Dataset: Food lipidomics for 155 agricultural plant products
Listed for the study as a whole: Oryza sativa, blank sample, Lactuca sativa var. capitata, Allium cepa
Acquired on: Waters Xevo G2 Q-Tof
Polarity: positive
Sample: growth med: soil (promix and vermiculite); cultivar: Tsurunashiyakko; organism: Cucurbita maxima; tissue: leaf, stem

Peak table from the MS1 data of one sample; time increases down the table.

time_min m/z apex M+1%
1.46 190.960 9.9e2 -
1.47 335.251 9.0e2 -
1.47 300.291 7.4e2 -
1.47 197.004 4.9e2 -
1.47 243.206 3.6e2 -
1.48 515.333 3.3e2 -
1.49 261.222 9.3e2 -
1.50 188.960 5.5e2 -
1.50 111.116 4.2e2 -
1.52 335.260 5.9e2 -
1.53 618.426 3.9e2 -
1.53 181.120 3.1e2 -
1.55 584.421 6.7e2 -
1.56 170.130 7.8e2 -
1.56 958.293 7.4e2 -
1.56 181.084 5.7e2 -
1.56 619.442 5.5e2 -
1.56 553.273 4.9e2 -
1.56 261.228 2.9e2 -
1.56 957.533 1.1e3 -
1.56 190.957 1.1e3 -
1.56 188.957 7.4e2 -
1.56 1276.021 5.5e2 176
1.57 1277.376 8.5e2 -
1.57 618.431 7.0e2 -
1.57 583.420 6.4e2 -
1.57 1277.732 3.1e2 -
1.57 342.294 4.0e2 -
1.57 1277.697 5.5e2 -
1.57 335.252 3.3e2 -
1.58 958.024 1.0e3 -
1.58 170.127 7.2e2 -
1.58 149.924 6.2e2 -
1.58 958.532 5.7e2 -
1.59 601.420 1.1e3 36
1.59 583.409 1.0e3 -
1.59 537.315 7.3e2 -
1.59 301.214 4.4e2 -
1.59 1277.047 1.3e3 18
1.59 957.515 6.2e2 -
1.59 409.270 4.6e2 -
1.60 478.284 4.7e2 -
1.60 170.131 4.4e2 -
1.60 1276.040 4.3e2 -
1.61 169.084 4.5e2 -
1.61 337.272 4.1e2 -
1.61 149.932 9.6e2 -
1.62 958.036 5.9e2 -
1.62 619.430 4.9e2 -
1.62 118.085 4.4e2 -
1.62 284.328 4.4e2 -
1.63 583.417 1.1e3 -
1.63 618.411 7.6e2 -
1.63 518.325 3.5e2 -
1.64 615.413 5.1e2 -
1.65 600.421 3.9e2 -
1.65 188.958 8.4e2 -
1.65 155.973 6.5e2 -
1.65 199.163 3.0e2 -
1.66 521.340 1.2e3 -
1.66 144.982 8.1e2 -
1.66 328.288 3.6e2 -
1.66 149.023 4.3e2 -
1.66 272.257 3.5e2 -
1.66 344.312 3.4e2 -
1.66 505.318 7.3e2 -
1.66 619.433 4.7e2 -
1.66 146.980 3.2e2 -
1.67 318.297 5.3e2 -
1.68 505.307 1.1e3 -
1.68 147.932 1.1e3 -
1.68 155.970 6.8e2 -
1.69 170.129 6.1e2 -
1.69 149.935 5.2e2 -
1.69 190.953 4.2e2 -
1.69 410.287 3.3e2 -
1.69 346.277 4.0e2 -
1.69 149.025 3.8e2 -
1.70 300.286 2.9e2 -
1.70 228.232 4.4e2 -
1.70 620.429 4.0e2 -
1.71 478.292 7.8e2 -
1.71 272.254 3.2e2 -
1.72 346.271 8.5e2 -
1.72 538.366 3.6e2 -
1.72 618.429 1.3e3 -
1.72 326.377 1.2e3 -
1.72 199.167 4.4e2 -
1.72 538.346 4.3e2 -
1.72 521.349 6.5e2 -
1.72 634.410 4.5e2 -
1.72 300.292 3.3e2 -
1.73 633.417 3.9e2 -
1.73 297.241 3.4e2 -
1.74 197.041 4.7e2 -
1.74 149.025 3.8e2 -
1.74 391.279 5.3e2 -
1.74 346.277 3.3e2 -
1.74 297.245 2.9e2 -
1.75 275.165 4.6e2 -
1.75 586.430 3.8e2 -
1.75 584.417 3.4e2 -
1.76 279.236 5.1e2 -
1.76 350.315 3.9e2 -
1.76 688.479 3.3e2 -
1.76 367.265 4.8e2 -
1.76 547.376 3.9e2 -
1.77 518.336 1.6e3 -
1.77 634.413 3.8e2 -
1.77 207.162 2.9e2 -
1.78 509.284 1.1e3 -
1.78 603.389 6.2e2 -
1.78 532.360 5.8e2 -
1.78 512.414 4.8e2 -
1.80 1088.204 9.3e2 74
1.80 602.430 8.0e2 -
1.80 1088.876 8.0e2 -
1.81 1088.546 8.6e2 -
1.81 672.432 7.1e2 -
1.81 603.411 6.8e2 -
1.81 149.935 6.2e2 -
1.81 597.396 4.5e2 -
1.81 613.226 4.2e2 -
1.81 714.515 4.0e2 -
1.81 861.504 3.9e2 -
1.81 337.156 3.7e2 -
1.81 600.409 3.0e2 -
1.83 520.337 5.9e2 -
1.84 197.003 5.1e2 -
1.84 712.485 3.9e2 -
1.84 468.406 4.7e2 -
1.84 740.469 3.5e2 -
1.84 1278.394 3.1e2 -
1.85 144.983 6.9e2 -
1.85 1282.052 3.1e2 -
1.85 601.426 1.6e3 -
1.85 618.437 1.1e3 -
1.85 149.932 8.4e2 -
1.85 617.421 5.2e2 -
1.85 953.288 4.5e2 -
1.85 688.495 4.2e2 -
1.85 424.360 3.5e2 -
1.85 155.971 2.9e2 -
1.85 1282.371 3.2e2 -
1.86 171.153 3.9e2 -
1.86 953.255 3.0e2 -
1.86 599.416 3.0e2 -
1.86 619.439 5.6e2 -
1.87 149.023 5.8e2 -
1.88 616.399 5.0e2 55
1.88 633.429 3.7e2 -
1.88 330.297 5.8e2 -
1.88 349.267 5.6e2 -
1.88 584.418 3.1e2 -
1.89 376.331 9.5e2 -
1.89 372.294 2.9e2 -
1.89 615.405 6.9e2 -
1.89 364.281 4.0e2 -
1.90 522.355 1.4e3 37
1.90 170.130 6.9e2 -
1.90 461.172 6.0e2 -
1.90 199.171 5.6e2 -
1.91 182.983 4.4e2 -
1.91 617.419 4.2e2 -
1.92 414.297 5.4e2 -
1.92 523.373 4.8e2 -
1.93 602.423 6.7e2 -
1.93 129.103 4.7e2 -
1.93 436.279 4.0e2 -
1.93 255.237 4.6e2 -
1.93 187.149 3.4e2 -
1.94 274.160 1.3e3 -
1.94 600.417 5.3e2 -
1.94 385.302 4.9e2 -
1.95 279.233 8.2e2 -
1.95 461.167 7.0e2 -
1.95 244.217 5.3e2 -
1.97 391.226 1.6e3 -
1.97 1083.211 1.3e3 216
1.97 459.166 9.8e2 -
1.97 359.276 6.3e2 -
1.97 407.187 3.6e2 -
1.97 165.126 3.0e2 -
2.00 1084.208 1.0e3 -
2.00 1278.351 3.0e2 -
2.03 602.436 9.8e2 -
2.03 600.399 5.0e2 -
2.03 617.399 3.9e2 -
2.03 197.005 3.5e2 -
2.03 523.348 3.3e2 -
2.04 585.428 5.5e2 -
2.04 155.975 3.2e2 -
2.04 196.998 3.2e2 -
2.04 686.447 6.1e2 -
2.04 603.431 5.7e2 -
2.04 660.429 4.3e2 -
2.04 616.420 4.0e2 -
2.05 181.117 5.0e2 -
2.05 583.403 4.2e2 -
2.05 144.978 3.8e2 -
